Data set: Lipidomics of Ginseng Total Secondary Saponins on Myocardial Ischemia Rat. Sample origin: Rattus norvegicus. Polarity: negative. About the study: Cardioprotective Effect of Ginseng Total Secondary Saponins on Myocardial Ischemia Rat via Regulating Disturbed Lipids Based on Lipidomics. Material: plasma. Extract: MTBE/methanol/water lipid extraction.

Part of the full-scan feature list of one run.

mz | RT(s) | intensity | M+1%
853.579 | 660 | 2.7e4 | 48
715.471 | 660 | 1.4e4 | 34
827.563 | 660 | 1.0e4 | 16
762.427 | 662 | 8.4e3 | -
621.402 | 667 | 9.0e3 | 33
579.391 | 678 | 2.6e5 | 36
647.379 | 678 | 1.4e4 | 25
879.478 | 678 | 8.9e3 | 50
605.407 | 682 | 1.0e4 | 39
652.457 | 685 | 3.0e4 | 45
678.472 | 687 | 8.4e3 | -
564.345 | 695 | 2.4e4 | 36
761.546 | 699 | 1.0e4 | -
719.535 | 704 | 4.3e4 | 39
738.509 | 705 | 3.9e4 | 48
830.499 | 705 | 3.2e4 | 62
709.507 | 705 | 1.8e4 | -
855.504 | 705 | 1.6e4 | 48
724.507 | 705 | 1.1e4 | 26
564.345 | 705 | 8.3e3 | 48
826.559 | 706 | 1.8e5 | 40
531.351 | 706 | 3.7e4 | 36
675.410 | 706 | 2.8e4 | -
768.496 | 706 | 2.7e4 | 41
819.567 | 706 | 2.3e4 | 44
723.419 | 706 | 2.0e4 | 41
725.435 | 706 | 1.8e4 | 36
750.438 | 706 | 1.6e4 | -
752.454 | 706 | 1.5e4 | 50
530.354 | 706 | 9.2e3 | -
733.448 | 706 | 9.2e3 | -
629.404 | 706 | 7.9e3 | -
607.422 | 707 | 3.3e5 | 34
740.493 | 707 | 1.8e5 | 37
853.578 | 707 | 1.1e5 | 43
735.522 | 707 | 7.6e4 | 44
857.520 | 707 | 3.0e4 | 49
939.644 | 707 | 2.7e4 | 54
714.509 | 707 | 2.0e4 | 41
764.524 | 707 | 1.8e4 | 44
822.531 | 707 | 8.5e3 | -
843.504 | 707 | 8.4e3 | -
745.550 | 708 | 3.0e5 | 37
813.538 | 708 | 2.6e4 | 44
762.541 | 708 | 1.9e4 | 42
824.546 | 708 | 1.5e4 | 40
966.663 | 708 | 1.2e4 | 47
685.530 | 708 | 9.9e3 | 40
803.510 | 708 | 8.7e3 | 45
713.474 | 709 | 1.7e5 | 38
836.588 | 709 | 3.0e4 | 46
723.503 | 709 | 2.7e4 | -
627.409 | 709 | 1.1e4 | 36
828.571 | 709 | 9.4e3 | -
881.520 | 711 | 5.2e4 | 52
898.562 | 711 | 4.1e4 | 52
848.546 | 713 | 2.3e4 | 50
798.531 | 714 | 2.1e4 | 53
600.391 | 716 | 1.4e4 | -
771.567 | 716 | 9.5e3 | 43
774.530 | 718 | 4.5e4 | 44
733.551 | 718 | 4.0e4 | 43
925.508 | 718 | 2.7e4 | 40
864.533 | 718 | 8.2e3 | 54
857.518 | 719 | 7.8e5 | 46
874.561 | 719 | 2.7e5 | 51
428.760 | 719 | 2.6e4 | 54
942.550 | 719 | 1.1e4 | 46
900.577 | 719 | 9.9e3 | 35
437.280 | 719 | 9.4e3 | 43
836.546 | 719 | 8.3e3 | 55
732.483 | 720 | 2.8e4 | 42
901.507 | 720 | 1.2e4 | 53
833.519 | 721 | 2.5e5 | 44
824.545 | 721 | 7.9e4 | 50
416.759 | 721 | 9.2e3 | -
800.546 | 722 | 1.2e5 | 45
883.535 | 722 | 9.8e4 | 56
868.534 | 722 | 9.3e3 | 42
847.598 | 722 | 8.1e3 | -
918.550 | 723 | 2.6e4 | -
763.562 | 723 | 1.0e4 | -
719.488 | 724 | 1.2e5 | 42
758.499 | 724 | 3.1e4 | 37
826.561 | 725 | 7.4e5 | 46
859.536 | 725 | 7.7e4 | 48
894.550 | 725 | 2.7e4 | 52
413.280 | 725 | 2.3e4 | -
816.533 | 725 | 1.8e4 | 50
843.552 | 725 | 1.3e4 | 34
766.541 | 725 | 9.0e3 | -
762.531 | 726 | 8.4e4 | 44
812.546 | 726 | 3.1e4 | 48
871.536 | 728 | 1.7e5 | 53
745.504 | 728 | 3.7e4 | 37
850.560 | 729 | 1.6e6 | 50
909.551 | 729 | 1.5e5 | 50
788.546 | 729 | 3.9e4 | 44
840.533 | 729 | 2.2e4 | 51
919.553 | 729 | 1.4e4 | -
425.286 | 729 | 1.4e4 | -
867.552 | 729 | 1.3e4 | -
747.566 | 730 | 1.8e6 | 41
425.280 | 730 | 4.9e4 | 57
796.514 | 730 | 4.4e4 | 44
815.554 | 730 | 2.3e4 | 51
737.537 | 730 | 1.5e4 | -
764.557 | 730 | 1.1e4 | -
847.536 | 730 | 8.5e3 | -
687.546 | 731 | 4.5e4 | 47
885.549 | 732 | 3.9e6 | 51
442.775 | 732 | 1.0e5 | -
911.568 | 732 | 3.6e4 | 58
442.781 | 732 | 3.2e4 | -
835.534 | 732 | 3.0e4 | -
876.577 | 732 | 2.9e4 | 47
861.550 | 733 | 1.1e5 | 50
747.253 | 734 | 1.1e4 | 68
815.506 | 735 | 3.1e4 | -
747.766 | 735 | 1.1e4 | 46
748.366 | 735 | 9.6e3 | 75
748.688 | 735 | 9.1e3 | -
747.263 | 735 | 8.9e3 | 108
747.221 | 735 | 8.9e3 | 107
747.929 | 735 | 8.5e3 | -
747.796 | 735 | 8.3e3 | 63
747.177 | 735 | 8.1e3 | -
762.503 | 735 | 8.0e3 | -
747.517 | 735 | 8.0e6 | 41
748.486 | 735 | 4.9e4 | 30
748.620 | 735 | 1.2e4 | -
761.480 | 735 | 1.2e4 | -
774.584 | 735 | 1.1e4 | -
747.270 | 735 | 1.0e4 | 214
747.790 | 735 | 9.2e3 | -
748.395 | 735 | 8.9e3 | -
747.278 | 735 | 8.4e3 | 106
760.572 | 735 | 8.1e3 | -
747.752 | 736 | 1.0e4 | -
748.639 | 736 | 9.8e3 | -
747.063 | 736 | 8.2e3 | 218
760.513 | 737 | 1.4e6 | 40
776.545 | 737 | 2.5e4 | -
747.604 | 737 | 2.4e4 | 57
748.573 | 737 | 2.1e4 | 46
747.397 | 737 | 1.7e4 | 56
747.368 | 737 | 1.4e4 | 70
747.382 | 737 | 1.4e4 | 73
748.674 | 737 | 1.0e4 | -
827.541 | 737 | 9.3e3 | -
748.653 | 737 | 8.2e3 | -
826.560 | 738 | 1.2e6 | 49
413.280 | 738 | 3.8e4 | 38
766.539 | 738 | 2.6e4 | -
760.545 | 739 | 1.1e4 | -
747.846 | 739 | 7.9e3 | -
852.576 | 740 | 9.0e4 | 50
802.560 | 741 | 2.8e6 | 43
401.280 | 741 | 9.6e4 | 47
401.285 | 741 | 2.5e4 | 31
742.539 | 741 | 1.7e4 | 59
760.494 | 741 | 1.6e4 | -
792.532 | 741 | 1.6e4 | -
761.499 | 741 | 1.6e4 | -
673.482 | 742 | 1.6e4 | -
870.548 | 742 | 1.1e4 | 87
748.497 | 744 | 1.3e4 | -
738.508 | 744 | 1.0e4 | -
760.535 | 744 | 8.1e3 | -
761.582 | 745 | 2.5e4 | 47
828.577 | 746 | 2.9e5 | 48
786.529 | 747 | 4.5e4 | 43
764.524 | 747 | 1.1e4 | -
782.496 | 747 | 8.0e3 | -
840.576 | 748 | 7.4e4 | 50
887.566 | 748 | 6.1e4 | 60
810.566 | 748 | 6.0e4 | 49
714.508 | 748 | 2.8e4 | 43
815.506 | 748 | 2.7e4 | 49
851.629 | 748 | 1.4e4 | 59
746.514 | 748 | 1.3e4 | -
773.534 | 749 | 1.2e4 | -
911.566 | 749 | 8.7e3 | -
812.582 | 750 | 1.4e5 | 46
439.296 | 750 | 5.1e4 | 60
836.583 | 750 | 1.4e4 | 60
878.591 | 751 | 1.5e6 | 51
946.580 | 751 | 4.3e4 | 41
868.564 | 751 | 2.7e4 | 52
895.583 | 751 | 1.7e4 | 51
439.302 | 751 | 1.4e4 | 45
816.577 | 752 | 1.2e5 | 48
838.597 | 752 | 9.4e4 | 56
774.529 | 752 | 2.0e4 | 36
904.608 | 752 | 1.5e4 | 45
803.197 | 752 | 1.2e4 | 65
786.566 | 752 | 1.1e4 | 46
788.582 | 753 | 2.8e4 | 44
740.494 | 753 | 1.5e4 | 38
864.613 | 753 | 9.6e3 | 58
778.560 | 754 | 7.2e5 | 42
775.597 | 754 | 4.3e5 | 45
752.525 | 754 | 4.3e4 | 41
722.514 | 754 | 4.2e4 | 45
713.474 | 754 | 3.9e4 | 45
913.583 | 754 | 3.8e4 | 45
702.509 | 754 | 2.7e4 | 44
846.548 | 754 | 2.0e4 | -
850.561 | 754 | 1.1e4 | 49
842.593 | 754 | 1.0e4 | 41
801.613 | 755 | 2.2e4 | 55
790.539 | 755 | 1.8e4 | -
795.551 | 755 | 1.1e4 | -
761.535 | 755 | 8.5e3 | 56
804.576 | 756 | 8.4e5 | 42
880.609 | 756 | 2.0e5 | 49
402.288 | 756 | 3.5e4 | 38
872.564 | 756 | 2.3e4 | 45
794.547 | 756 | 1.2e4 | -
871.583 | 757 | 2.0e4 | 51
744.556 | 757 | 1.2e4 | -
854.591 | 758 | 4.0e6 | 51
427.296 | 758 | 1.2e5 | 60
844.564 | 758 | 5.0e4 | 46
922.580 | 758 | 3.7e4 | 58
427.301 | 758 | 3.4e4 | 53
794.571 | 758 | 2.0e4 | 51
827.630 | 758 | 1.8e4 | 60
855.632 | 758 | 1.1e4 | 31
854.824 | 758 | 8.6e3 | 56
723.503 | 758 | 8.4e3 | -
804.556 | 760 | 1.7e4 | 51
690.509 | 761 | 1.3e5 | 39
831.574 | 761 | 3.0e4 | 40
853.644 | 761 | 2.3e4 | -
830.591 | 762 | 3.4e6 | 46
415.296 | 762 | 9.7e4 | 53
898.580 | 762 | 4.5e4 | 52
820.564 | 762 | 3.4e4 | 56
415.301 | 762 | 2.9e4 | 42
847.582 | 762 | 1.4e4 | 55
831.526 | 762 | 8.0e3 | -
770.571 | 763 | 2.8e4 | 39
831.630 | 763 | 1.1e4 | -
800.582 | 765 | 9.9e3 | 44
766.540 | 766 | 5.5e4 | 46
856.609 | 767 | 1.1e5 | 54
786.566 | 768 | 2.1e4 | 64
775.550 | 768 | 2.0e4 | 37
868.608 | 768 | 1.2e4 | -
774.545 | 768 | 9.8e3 | -
716.743 | 768 | 7.9e3 | 48
716.523 | 769 | 6.1e6 | 42
716.756 | 769 | 8.1e3 | 51
742.539 | 770 | 8.4e4 | 45
740.493 | 770 | 4.6e4 | -
764.582 | 770 | 1.7e4 | -
790.597 | 771 | 5.6e4 | 46
840.613 | 771 | 1.9e4 | 52
818.592 | 771 | 8.9e3 | 46
844.608 | 772 | 5.7e4 | 46
882.624 | 772 | 5.3e4 | 53
841.645 | 772 | 9.0e3 | -
784.512 | 773 | 8.4e4 | 47
776.561 | 773 | 2.0e4 | -
779.520 | 773 | 1.3e4 | 43
750.545 | 774 | 1.1e5 | 45
760.514 | 774 | 4.6e4 | 38
816.613 | 774 | 1.2e4 | 48
805.580 | 774 | 1.0e4 | -
800.485 | 774 | 1.0e4 | -
806.591 | 775 | 7.1e5 | 45
802.561 | 775 | 4.2e4 | 38
403.296 | 775 | 2.3e4 | -
796.563 | 775 | 1.7e4 | -
874.580 | 776 | 2.3e4 | 46
700.529 | 776 | 8.7e3 | -
803.629 | 777 | 1.3e5 | 48
822.580 | 777 | 3.0e4 | 52
849.598 | 777 | 1.6e4 | 53
752.562 | 777 | 1.6e4 | 48
908.640 | 777 | 1.2e4 | 53
871.616 | 777 | 1.1e4 | 44
772.586 | 777 | 9.6e3 | 46
416.309 | 777 | 8.8e3 | -
832.607 | 778 | 1.1e6 | 45
829.644 | 778 | 3.3e5 | 52
900.596 | 778 | 3.9e4 | 51
416.304 | 778 | 3.6e4 | 50
858.623 | 779 | 1.6e5 | 46
877.216 | 779 | 3.0e4 | 59
978.683 | 779 | 2.1e4 | 61
726.545 | 779 | 1.9e4 | 36
833.590 | 779 | 1.4e4 | 32
414.822 | 779 | 1.2e4 | 39
855.659 | 780 | 1.5e6 | 47
427.830 | 780 | 4.6e4 | 56
845.631 | 780 | 4.5e4 | 58
795.639 | 780 | 1.7e4 | 53
427.835 | 780 | 1.2e4 | -
728.561 | 780 | 8.5e3 | -
923.648 | 781 | 5.8e4 | 50
872.651 | 781 | 2.3e4 | 54
884.640 | 781 | 2.3e4 | 62
897.632 | 781 | 2.2e4 | 56
819.615 | 781 | 1.0e4 | -
878.592 | 782 | 1.2e4 | 54
610.542 | 782 | 8.9e3 | -
850.561 | 782 | 8.3e3 | -
744.556 | 784 | 3.4e4 | 41
820.607 | 784 | 1.3e4 | 66
749.525 | 784 | 1.0e4 | 18
831.663 | 785 | 1.8e4 | 48
910.656 | 785 | 1.3e4 | 48
852.657 | 785 | 8.4e3 | 56
826.559 | 786 | 6.6e4 | 48
853.577 | 786 | 2.4e4 | -
846.623 | 786 | 1.9e4 | 64
866.629 | 786 | 1.1e4 | 57
875.687 | 787 | 3.0e4 | 48
792.614 | 787 | 1.4e4 | 41
817.644 | 788 | 5.3e4 | 51
894.660 | 788 | 9.8e3 | 51
868.645 | 789 | 2.7e4 | 48
872.639 | 789 | 7.7e3 | 56
843.660 | 790 | 3.7e5 | 52
911.648 | 790 | 3.6e4 | 49
833.632 | 790 | 2.5e4 | -
869.676 | 790 | 1.9e4 | 63
860.652 | 790 | 1.8e4 | 44
421.830 | 790 | 1.3e4 | 48
920.677 | 790 | 1.1e4 | 71
885.551 | 790 | 8.5e3 | 57
804.591 | 791 | 1.6e4 | 49
872.684 | 792 | 1.5e4 | 55
806.608 | 792 | 9.1e3 | 43
829.558 | 792 | 7.8e3 | -
834.623 | 794 | 1.6e5 | 47
778.576 | 794 | 5.2e4 | 44
902.611 | 794 | 1.4e4 | 77
851.614 | 794 | 8.1e3 | 45
860.638 | 795 | 5.7e4 | 48
936.671 | 795 | 1.6e4 | 50
910.655 | 795 | 1.5e4 | -
728.561 | 795 | 9.4e3 | 43
780.592 | 796 | 2.3e4 | 50
925.663 | 797 | 1.2e5 | 53
847.647 | 797 | 6.9e4 | 71
797.655 | 797 | 3.7e4 | 50
941.637 | 797 | 1.5e4 | 50
896.687 | 797 | 1.3e4 | 62
857.675 | 798 | 3.6e6 | 52
428.838 | 798 | 1.1e5 | 56
874.666 | 798 | 5.7e4 | 50
428.843 | 798 | 3.1e4 | 52
858.717 | 798 | 1.1e4 | -
754.577 | 798 | 1.1e4 | -
831.660 | 799 | 5.9e5 | 53
912.671 | 799 | 1.9e4 | 67
771.639 | 799 | 1.4e4 | 62
899.648 | 800 | 4.2e4 | 52
415.830 | 800 | 2.1e4 | 43
886.655 | 800 | 1.9e4 | 63
883.691 | 801 | 2.7e4 | 50
821.632 | 801 | 1.7e4 | 47
756.592 | 801 | 1.0e4 | -
934.692 | 802 | 8.8e4 | 63
951.235 | 802 | 6.0e4 | 71
993.652 | 802 | 9.9e3 | 72
854.673 | 803 | 3.7e4 | 51
690.605 | 803 | 1.9e4 | 50
915.636 | 803 | 1.3e4 | 65
828.657 | 804 | 2.6e4 | 57
826.559 | 805 | 6.1e4 | 43
806.608 | 805 | 1.3e4 | 40
784.512 | 805 | 1.1e4 | 44
859.694 | 806 | 5.1e4 | 70
833.678 | 806 | 2.0e4 | 41
939.643 | 806 | 8.8e3 | -
877.702 | 807 | 1.4e4 | 56
896.675 | 807 | 9.0e3 | 58
871.692 | 808 | 1.2e5 | 54
900.670 | 808 | 1.3e4 | 43
929.637 | 808 | 1.2e4 | 35
939.679 | 808 | 1.1e4 | 69
808.624 | 808 | 1.1e4 | 55
930.656 | 808 | 1.1e4 | 32
854.578 | 808 | 1.0e4 | -
861.663 | 808 | 7.7e3 | -
845.675 | 809 | 1.3e6 | 49
913.664 | 809 | 1.1e5 | 48
835.647 | 809 | 5.4e4 | 49
862.666 | 809 | 4.4e4 | 45
422.838 | 809 | 3.9e4 | 63
785.655 | 809 | 1.9e4 | 42
884.687 | 809 | 1.2e4 | 56
422.843 | 809 | 1.1e4 | 45
981.652 | 809 | 9.6e3 | 53
903.635 | 810 | 1.6e4 | 60
845.648 | 811 | 8.4e3 | -
